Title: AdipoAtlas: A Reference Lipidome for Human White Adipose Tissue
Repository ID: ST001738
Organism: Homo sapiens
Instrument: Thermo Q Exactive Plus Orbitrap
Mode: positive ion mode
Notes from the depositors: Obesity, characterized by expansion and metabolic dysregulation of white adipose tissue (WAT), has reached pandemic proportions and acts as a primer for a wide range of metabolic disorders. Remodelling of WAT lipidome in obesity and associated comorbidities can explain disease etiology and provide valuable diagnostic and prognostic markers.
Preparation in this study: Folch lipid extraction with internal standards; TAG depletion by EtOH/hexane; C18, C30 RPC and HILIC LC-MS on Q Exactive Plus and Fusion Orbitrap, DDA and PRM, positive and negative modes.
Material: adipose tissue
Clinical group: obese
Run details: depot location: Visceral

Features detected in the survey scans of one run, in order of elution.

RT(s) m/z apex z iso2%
55 230.186 2.1e6 - -
55 386.239 1.3e6 - -
55 288.150 1.2e6 - -
55 233.150 1.0e6 - -
55 684.490 7.2e5 - -
55 329.086 6.7e5 - -
55 196.108 5.3e5 - -
55 438.306 5.3e5 - -
55 377.178 5.1e5 - -
55 388.242 4.8e5 - -
55 217.155 4.5e5 - -
55 842.583 4.2e5 - -
55 300.262 3.9e5 - -
55 660.480 3.6e5 - -
55 241.118 3.3e5 - -
55 327.141 3.1e5 - -
55 188.165 2.9e5 - -
56 268.175 2.4e6 1 -
56 678.479 2.4e6 1 -
56 572.437 2.0e6 1 -
56 323.170 1.6e6 - -
56 297.243 1.6e6 - -
56 730.531 1.5e6 1 -
56 277.216 8.7e5 - -
56 481.277 6.3e5 - -
56 389.276 5.3e5 - -
56 230.212 5.0e5 - -
56 345.152 4.9e5 - -
56 175.087 4.8e5 - -
56 322.186 4.4e5 - -
56 175.148 4.2e5 - -
56 244.202 4.0e5 - -
56 208.145 3.6e5 - -
56 786.521 2.2e6 1 -
56 664.463 1.5e6 - -
56 295.227 1.5e6 1 -
56 703.503 1.5e6 - -
56 293.091 1.3e6 - -
56 332.208 1.1e6 - -
56 814.552 8.7e5 1 -
56 271.227 7.6e5 - -
56 758.562 7.4e5 - -
56 858.578 7.2e5 1 -
56 213.160 7.0e5 - -
56 273.131 5.8e5 - -
56 500.270 5.7e5 - -
56 458.267 5.7e5 - -
56 225.133 5.3e5 - -
56 728.515 4.3e5 - -
56 395.288 4.3e5 - -
56 339.326 4.1e5 - -
56 305.248 3.9e5 - -
56 325.237 3.7e5 - -
56 686.541 3.6e5 - -
56 506.457 3.2e5 - -
56 414.234 2.9e5 - -
56 328.321 2.8e5 - -
56 486.254 2.6e5 - -
57 165.102 1.8e6 - -
57 438.298 7.7e5 - -
57 444.280 7.0e5 - -
57 424.792 6.4e5 - -
57 631.482 6.4e5 - -
57 434.267 5.4e5 - -
57 550.308 4.1e5 - -
57 544.296 3.9e5 - -
57 299.183 2.5e5 - -
57 284.207 2.4e6 1 -
57 153.066 1.6e6 - -
57 277.105 1.3e6 - -
57 672.526 7.0e5 - -
57 337.117 5.3e5 - -
57 249.135 2.5e5 - -
58 314.217 1.2e6 - -
58 616.463 1.1e6 - -
58 241.153 7.5e5 - -
58 430.265 6.1e5 - -
58 298.097 5.9e5 - -
58 436.282 5.7e5 - -
58 270.124 4.2e5 - -
58 174.149 3.6e5 - -
58 886.609 3.3e5 - -
58 221.117 2.8e5 - -
58 189.073 2.5e5 - -
58 630.479 1.6e6 - -
58 410.266 1.3e6 1 -
58 205.118 1.1e6 - -
58 220.002 3.9e5 - -
58 185.165 3.6e5 - -
58 153.127 2.3e5 - -
59 159.008 7.4e5 - -
59 176.981 5.1e5 - -
59 311.222 3.8e5 - -
59 198.124 3.6e5 - -
59 245.140 2.8e5 - -
59 299.106 2.1e5 - -
59 424.290 1.4e6 - -
59 367.196 1.1e6 - -
59 218.007 8.5e5 - -
59 194.129 3.4e5 - -
59 231.190 2.9e5 - -
59 192.113 2.5e5 - -
59 349.223 2.4e5 - -
60 297.111 4.2e5 - -
60 239.155 3.9e5 - -
60 716.552 3.9e5 - -
60 372.259 3.5e5 - -
60 830.547 1.8e6 1 12
60 774.557 1.0e6 1 -
60 708.489 9.1e5 1 -
60 460.821 6.5e5 - -
60 474.335 4.8e5 - -
60 200.034 4.3e5 - -
60 802.588 3.9e5 1 -
60 389.177 3.7e5 - -
60 191.103 2.4e5 - -
60 318.192 2.1e5 - -
61 702.536 1.6e6 1 -
61 340.197 1.4e6 - -
61 722.504 1.3e6 1 -
61 404.161 7.6e5 - -
61 219.124 6.5e5 - -
61 315.196 3.7e5 - -
61 487.343 3.1e5 - -
61 674.468 2.2e5 - -
61 220.144 2.1e5 - -
61 177.102 1.3e6 - -
61 167.091 1.2e6 - -
61 246.185 1.2e6 1 -
61 689.524 7.3e5 1 -
61 605.550 4.3e5 - -
61 477.328 3.7e5 - -
61 617.466 3.5e5 - -
61 748.532 3.4e5 - -
61 185.111 2.8e5 - -
61 438.808 2.7e5 - -
61 496.340 2.3e5 - -
61 283.119 2.2e5 - -
61 772.542 2.0e5 - -
62 460.319 1.0e6 1 -
62 197.038 4.8e5 - -
62 474.291 4.0e5 - -
62 730.567 2.3e5 - -
62 267.145 2.3e5 - -
62 180.113 2.1e5 - -
62 446.805 1.3e6 2 -
62 358.243 7.6e5 - -
62 204.113 5.4e5 - -
62 433.302 4.6e5 - -
62 242.150 3.7e5 - -
62 215.089 3.6e5 - -
62 417.301 3.5e5 2 -
62 195.186 2.2e5 - -
63 688.520 1.7e6 - -
63 742.560 1.7e6 1 -
63 462.342 1.1e6 1 -
63 674.504 1.0e6 1 -
63 660.489 8.9e5 1 -
63 764.542 7.7e5 1 -
63 448.327 5.6e5 - -
63 766.559 5.5e5 1 -
63 588.322 3.4e5 - -
63 474.837 3.2e5 - -
63 792.574 2.9e5 - -
63 530.281 2.7e5 - -
63 151.112 2.6e5 - -
63 276.134 2.3e5 - -
63 197.056 2.1e5 - -
63 153.113 2.5e6 - -
63 163.098 2.2e6 - -
63 151.098 1.9e6 - -
63 165.114 1.7e6 - -
63 178.109 9.9e5 - -
63 167.129 9.7e5 - -
63 766.531 9.5e5 1 -
63 194.140 6.5e5 - -
63 155.129 5.5e5 - -
63 733.550 5.2e5 - -
63 161.082 4.8e5 - -
63 569.541 4.8e5 - -
63 974.748 3.7e5 - -
63 189.102 3.1e5 - -
63 217.120 2.8e5 - -
64 167.154 3.1e5 - -
64 872.628 2.5e5 - -
65 181.097 3.6e5 - -
65 181.170 3.5e5 - -
65 656.458 3.3e5 - -
65 326.305 3.1e5 - -
65 816.640 2.5e5 - -
65 157.097 2.5e5 - -
65 392.136 2.4e5 - -
65 328.233 1.1e6 - -
65 288.253 6.6e5 - -
65 761.594 5.9e5 - -
65 204.124 4.5e5 - -
65 152.118 4.4e5 - -
65 902.604 4.2e5 1 -
65 205.108 3.3e5 - -
65 758.581 3.2e5 - -
